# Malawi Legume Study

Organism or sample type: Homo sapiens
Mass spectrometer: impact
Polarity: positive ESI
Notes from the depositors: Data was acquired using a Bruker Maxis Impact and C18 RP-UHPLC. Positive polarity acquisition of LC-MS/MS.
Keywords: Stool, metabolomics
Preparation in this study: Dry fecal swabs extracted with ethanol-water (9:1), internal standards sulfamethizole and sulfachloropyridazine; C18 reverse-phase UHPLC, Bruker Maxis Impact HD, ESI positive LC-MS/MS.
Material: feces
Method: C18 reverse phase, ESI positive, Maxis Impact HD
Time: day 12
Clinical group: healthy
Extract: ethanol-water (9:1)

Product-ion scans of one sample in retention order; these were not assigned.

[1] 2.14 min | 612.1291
202.0211 : 12;
238.0377 : 8;
240.0566 : 11;
248.0219 : 23;
266.0338 : 68;
284.0440 : 21;
421.0711 : 100;
422.0738 : 22;
439.0845 : 34;
440.0875 : 10

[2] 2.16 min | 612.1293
192.0683 : 16;
220.0292 : 16;
238.0367 : 22;
248.0233 : 40;
266.0338 : 32;
337.1026 : 19;
421.0709 : 100;
422.0775 : 16;
439.0799 : 48;
443.0618 : 20

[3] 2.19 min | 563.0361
154.0830 : 15;
234.0759 : 12;
270.1582 : 11;
287.1243 : 10;
289.0539 : 12;
293.0150 : 100;
294.0201 : 15;
311.0213 : 19;
331.1046 : 10;
364.0197 : 10

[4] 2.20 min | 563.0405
156.9387 : 6;
248.0181 : 5;
271.0395 : 6;
293.0165 : 100;
294.0109 : 6;
311.0294 : 14;
337.0956 : 11;
338.1400 : 5;
400.9786 : 8;
461.9673 : 6

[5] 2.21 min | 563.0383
155.1237 : 8;
195.0921 : 9;
253.1005 : 8;
293.0153 : 100;
294.0131 : 11;
311.0186 : 13;
439.5287 : 8;
456.3305 : 9;
465.9327 : 9;
492.0484 : 8

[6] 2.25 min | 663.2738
103.1257 : 5;
210.8958 : 5;
213.0688 : 9;
296.1490 : 5;
343.1309 : 100;
344.1277 : 15;
345.1277 : 10;
516.1247 : 5;
622.0223 : 13;
623.0352 : 5

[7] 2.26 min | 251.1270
107.0494 : 18;
129.1027 : 16;
133.1029 : 10;
149.0587 : 15;
205.0349 : 11;
219.0236 : 10;
223.0336 : 11;
226.0623 : 10;
227.0579 : 10;
251.1267 : 100

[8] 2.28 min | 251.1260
84.0824 : 11;
107.0492 : 17;
108.0540 : 10;
134.0077 : 6;
149.0627 : 7;
211.9849 : 7;
232.0745 : 6;
233.1232 : 14;
234.2138 : 7;
251.1243 : 100

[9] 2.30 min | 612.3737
118.0864 : 100;
301.1529 : 12;
305.1953 : 12;
337.1036 : 19;
394.8730 : 11;
495.2974 : 52;
496.3101 : 15;
538.5650 : 10;
609.3124 : 13;
612.3646 : 21

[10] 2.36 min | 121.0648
93.0551 : 3;
93.0721 : 9;
95.0529 : 3;
103.0558 : 19;
106.0485 : 4;
119.0469 : 4;
121.0644 : 100

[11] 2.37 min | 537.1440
187.0084 : 12;
205.0187 : 32;
223.0286 : 79;
224.0328 : 13;
241.0381 : 100;
259.0511 : 14;
371.0816 : 87;
372.0840 : 17;
389.0912 : 88;
390.0969 : 21

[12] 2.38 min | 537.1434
205.0169 : 19;
223.0286 : 40;
224.0307 : 8;
241.0396 : 100;
242.0432 : 8;
259.0508 : 16;
371.0804 : 50;
372.0905 : 9;
389.0919 : 66;
390.0942 : 13

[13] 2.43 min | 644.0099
110.0566 : 9;
265.1566 : 9;
271.0707 : 14;
340.2236 : 10;
413.9804 : 10;
431.2246 : 10;
439.9746 : 10;
539.9884 : 13;
557.4456 : 13;
644.0107 : 100

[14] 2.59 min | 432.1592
159.0068 : 9;
253.0366 : 16;
259.1017 : 12;
267.1312 : 13;
268.1724 : 9;
272.0015 : 9;
289.1210 : 15;
351.1039 : 9;
382.1293 : 10;
432.1601 : 100

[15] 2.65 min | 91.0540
87.0096 : 12;
88.0230 : 10;
91.0549 : 100

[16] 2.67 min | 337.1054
128.0741 : 2;
136.0661 : 1;
149.0735 : 3;
204.1224 : 3;
205.1015 : 14;
206.1083 : 3;
261.1292 : 1;
317.1557 : 5;
335.1436 : 1;
337.1056 : 100

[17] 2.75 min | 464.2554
122.0539 : 11;
136.0719 : 10;
179.0141 : 9;
191.9098 : 12;
249.1193 : 11;
280.0571 : 10;
311.1848 : 9;
323.0373 : 11;
462.7537 : 11;
464.2569 : 100

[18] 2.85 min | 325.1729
121.0626 : 9;
164.0695 : 100;
182.0820 : 81;
202.0586 : 11;
261.8846 : 11;
264.0663 : 10;
292.1285 : 11;
309.1469 : 16;
309.8543 : 13;
315.1634 : 11

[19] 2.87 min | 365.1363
118.0863 : 11;
129.1088 : 12;
211.0951 : 11;
219.0309 : 11;
231.0593 : 12;
245.0653 : 13;
257.0492 : 10;
309.1204 : 11;
357.2481 : 10;
365.1382 : 100

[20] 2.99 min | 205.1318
81.0726 : 10;
144.9902 : 5;
146.9602 : 4;
147.0407 : 10;
163.0966 : 5;
168.0351 : 6;
178.1253 : 9;
179.0123 : 6;
186.0726 : 7;
205.1293 : 100

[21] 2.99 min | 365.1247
111.0719 : 66;
150.0498 : 66;
222.9269 : 91;
263.9636 : 68;
286.1797 : 80;
287.1439 : 70;
333.1679 : 73;
337.1318 : 100;
340.1789 : 73;
355.9140 : 68

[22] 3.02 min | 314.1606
83.0874 : 7;
105.0212 : 5;
105.0386 : 12;
110.0722 : 7;
126.0929 : 18;
149.0595 : 100;
150.0618 : 19;
244.1110 : 5;
278.1346 : 7;
314.1625 : 12

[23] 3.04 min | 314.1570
105.0336 : 6;
126.0921 : 17;
130.0887 : 3;
143.0739 : 3;
149.0199 : 3;
149.0593 : 100;
150.0645 : 10;
179.0211 : 3;
247.0950 : 3;
314.1589 : 4

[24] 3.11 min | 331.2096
105.0341 : 22;
110.0687 : 8;
149.0207 : 7;
149.0581 : 64;
150.0615 : 7;
168.1042 : 7;
206.0367 : 8;
231.0539 : 7;
329.1958 : 16;
331.2063 : 100

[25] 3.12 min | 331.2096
81.0726 : 3;
93.0692 : 3;
149.0598 : 65;
151.1006 : 3;
188.0595 : 4;
219.0158 : 3;
249.8721 : 4;
277.0519 : 3;
329.1919 : 14;
331.2098 : 100

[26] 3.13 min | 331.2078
86.0981 : 3;
105.0170 : 3;
149.0594 : 48;
150.0623 : 3;
233.0323 : 3;
252.0708 : 3;
296.1075 : 3;
327.1113 : 3;
329.1949 : 19;
331.2097 : 100

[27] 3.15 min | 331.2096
111.0446 : 2;
149.0600 : 35;
150.0606 : 3;
157.0248 : 3;
158.9350 : 3;
220.1442 : 2;
309.6767 : 2;
318.1821 : 2;
329.2072 : 5;
331.2079 : 100

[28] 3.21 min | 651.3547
228.1053 : 9;
264.1287 : 9;
311.1790 : 11;
337.0609 : 10;
337.1051 : 100;
338.1053 : 13;
341.1855 : 12;
359.2027 : 9;
387.2016 : 12;
651.3498 : 12

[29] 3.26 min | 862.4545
214.1248 : 9;
394.2901 : 8;
467.1254 : 9;
494.7812 : 11;
506.5639 : 8;
510.9453 : 8;
559.5966 : 11;
689.0211 : 11;
798.7372 : 15;
862.4617 : 100

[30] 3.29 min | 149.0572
88.0137 : 6;
104.9882 : 9;
105.0391 : 14;
106.0380 : 7;
130.0877 : 5;
131.0298 : 7;
134.0106 : 7;
149.0602 : 100

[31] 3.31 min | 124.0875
79.0548 : 5;
124.0867 : 100

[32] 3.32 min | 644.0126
192.0062 : 11;
281.0249 : 14;
294.9119 : 11;
467.3489 : 12;
467.9160 : 13;
512.0903 : 11;
525.7029 : 10;
551.6870 : 10;
586.2060 : 11;
644.0049 : 100

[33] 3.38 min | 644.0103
157.1006 : 11;
169.1303 : 11;
177.0570 : 10;
180.1018 : 17;
248.0667 : 12;
415.9951 : 13;
420.8957 : 12;
519.7397 : 13;
611.2391 : 12;
644.0120 : 100

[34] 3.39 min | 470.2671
126.0897 : 11;
271.1501 : 12;
313.1766 : 11;
344.1727 : 19;
345.1818 : 52;
345.3102 : 10;
388.9049 : 11;
442.6959 : 14;
468.3068 : 12;
470.2642 : 100

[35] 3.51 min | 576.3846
159.1182 : 11;
253.1983 : 10;
377.2008 : 7;
435.4903 : 7;
465.2106 : 7;
472.4056 : 7;
527.6054 : 7;
545.8338 : 8;
558.3796 : 11;
576.3873 : 100

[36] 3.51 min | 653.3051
125.0358 : 7;
161.0054 : 7;
267.1665 : 10;
287.0818 : 6;
337.1047 : 100;
338.1126 : 16;
369.1586 : 6;
458.1515 : 7;
581.1058 : 6;
653.2996 : 9

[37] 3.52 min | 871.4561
129.0551 : 3;
180.1012 : 8;
253.1969 : 6;
275.1005 : 3;
850.5011 : 5;
851.4875 : 4;
868.3831 : 4;
868.5049 : 100;
869.5110 : 46;
871.4529 : 3

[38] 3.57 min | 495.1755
117.1044 : 7;
125.0680 : 6;
130.0662 : 100;
131.0662 : 20;
166.0850 : 9;
256.0593 : 13;
273.1820 : 10;
283.0298 : 10;
337.8900 : 8;
476.0184 : 6

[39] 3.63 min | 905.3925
107.9672 : 3;
388.1189 : 3;
461.1633 : 3;
477.1794 : 3;
597.2194 : 8;
598.2238 : 3;
639.2254 : 4;
768.3372 : 4;
903.5013 : 3;
905.3947 : 100

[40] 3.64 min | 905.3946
258.1148 : 3;
283.1082 : 2;
597.2164 : 6;
598.2380 : 3;
612.2371 : 3;
659.1819 : 3;
767.3101 : 2;
901.3773 : 3;
903.3708 : 4;
905.3938 : 100

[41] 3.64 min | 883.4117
250.1429 : 20;
315.1310 : 20;
323.0908 : 100;
324.0924 : 23;
439.1881 : 70;
589.2540 : 22;
617.2471 : 61;
618.2529 : 34;
619.2546 : 19;
883.4128 : 61

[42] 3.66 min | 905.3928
138.0728 : 6;
273.1264 : 6;
338.0963 : 4;
465.2040 : 6;
477.1995 : 5;
759.2325 : 4;
899.4785 : 5;
902.2918 : 5;
903.3964 : 12;
905.3903 : 100

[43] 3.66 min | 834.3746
180.1020 : 100;
181.0475 : 9;
181.1044 : 23;
305.1601 : 10;
305.1857 : 19;
500.8858 : 9;
530.1991 : 12;
532.2123 : 10;
533.2385 : 15;
834.3774 : 30

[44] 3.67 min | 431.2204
139.0336 : 15;
168.1034 : 28;
206.9706 : 12;
275.1666 : 16;
293.1875 : 23;
294.2048 : 12;
302.1496 : 11;
304.1127 : 12;
412.3177 : 100;
413.3218 : 34

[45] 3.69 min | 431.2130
166.0853 : 10;
185.1645 : 10;
266.3117 : 10;
271.2060 : 11;
294.0990 : 13;
357.7034 : 10;
396.2243 : 14;
398.1815 : 11;
412.3212 : 100;
413.3174 : 19

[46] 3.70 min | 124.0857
77.0408 : 8;
84.0444 : 7;
84.9592 : 4;
96.0664 : 4;
110.0106 : 7;
113.0348 : 10;
124.0878 : 100

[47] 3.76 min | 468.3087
144.1093 : 7;
156.0766 : 24;
175.1489 : 9;
314.1379 : 8;
341.2901 : 8;
423.3031 : 8;
423.3474 : 8;
425.1260 : 8;
466.2957 : 21;
468.3099 : 100

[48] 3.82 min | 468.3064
110.0721 : 7;
156.0776 : 8;
157.0804 : 7;
266.1268 : 7;
303.1620 : 8;
422.3045 : 10;
438.0961 : 7;
466.2841 : 11;
466.3374 : 10;
468.3033 : 100

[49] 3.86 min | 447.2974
123.0432 : 80;
153.0574 : 65;
157.1053 : 74;
170.0629 : 72;
193.1255 : 70;
279.0536 : 67;
302.1302 : 67;
335.1902 : 100;
407.0611 : 67;
445.2380 : 67

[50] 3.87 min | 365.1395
101.0511 : 9;
126.0928 : 18;
219.1467 : 10;
321.2643 : 15;
325.0326 : 14;
348.1027 : 10;
360.2004 : 13;
363.1813 : 13;
363.2099 : 10;
365.1349 : 100

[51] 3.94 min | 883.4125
98.0601 : 24;
179.0696 : 21;
250.1453 : 17;
267.1720 : 72;
293.1493 : 84;
323.0908 : 19;
325.1070 : 31;
351.0879 : 58;
352.0898 : 19;
883.4168 : 100

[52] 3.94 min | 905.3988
327.1797 : 10;
499.0014 : 12;
556.3925 : 11;
613.2515 : 9;
669.2886 : 13;
688.5347 : 16;
734.6710 : 9;
803.4847 : 9;
900.1683 : 9;
905.3958 : 100

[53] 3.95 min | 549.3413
299.1745 : 67;
300.1830 : 100;
301.1896 : 15;
337.1022 : 9;
409.2148 : 6;
422.0548 : 6;
424.2580 : 11;
425.2691 : 10;
547.3292 : 30;
549.3427 : 68

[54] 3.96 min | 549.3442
299.1756 : 50;
300.1826 : 51;
301.1841 : 12;
337.1051 : 8;
352.2400 : 5;
424.2609 : 11;
425.2747 : 8;
429.2341 : 6;
547.3251 : 39;
549.3420 : 100

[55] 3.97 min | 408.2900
197.1307 : 8;
206.9910 : 8;
214.1157 : 6;
307.2379 : 6;
334.2197 : 6;
335.6880 : 11;
353.2478 : 10;
371.2737 : 8;
392.2643 : 8;
408.2892 : 100

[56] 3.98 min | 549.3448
299.1028 : 8;
299.1746 : 65;
300.1812 : 90;
301.1869 : 19;
337.1073 : 9;
424.2547 : 12;
425.2711 : 16;
426.2689 : 10;
547.3298 : 30;
549.3470 : 100

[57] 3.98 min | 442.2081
137.0588 : 100;
175.0403 : 17;
189.8750 : 15;
265.0495 : 15;
267.1682 : 20;
308.0709 : 26;
353.1789 : 64;
354.1828 : 17;
360.1096 : 15;
442.2120 : 64

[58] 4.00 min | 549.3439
299.1748 : 59;
300.1804 : 66;
301.1893 : 21;
302.1898 : 9;
337.1077 : 9;
424.2584 : 10;
425.2664 : 10;
547.2591 : 14;
547.3322 : 26;
549.3434 : 100

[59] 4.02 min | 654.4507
231.0755 : 6;
251.1753 : 6;
337.1043 : 100;
338.1093 : 17;
428.2989 : 7;
560.0928 : 6;
606.9856 : 6;
625.3293 : 6;
652.2729 : 6;
654.4576 : 26

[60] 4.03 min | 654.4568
199.1855 : 13;
213.1611 : 8;
326.2443 : 7;
327.2438 : 8;
337.1056 : 100;
338.1127 : 23;
422.1215 : 8;
482.2582 : 7;
613.6414 : 7;
654.4577 : 42
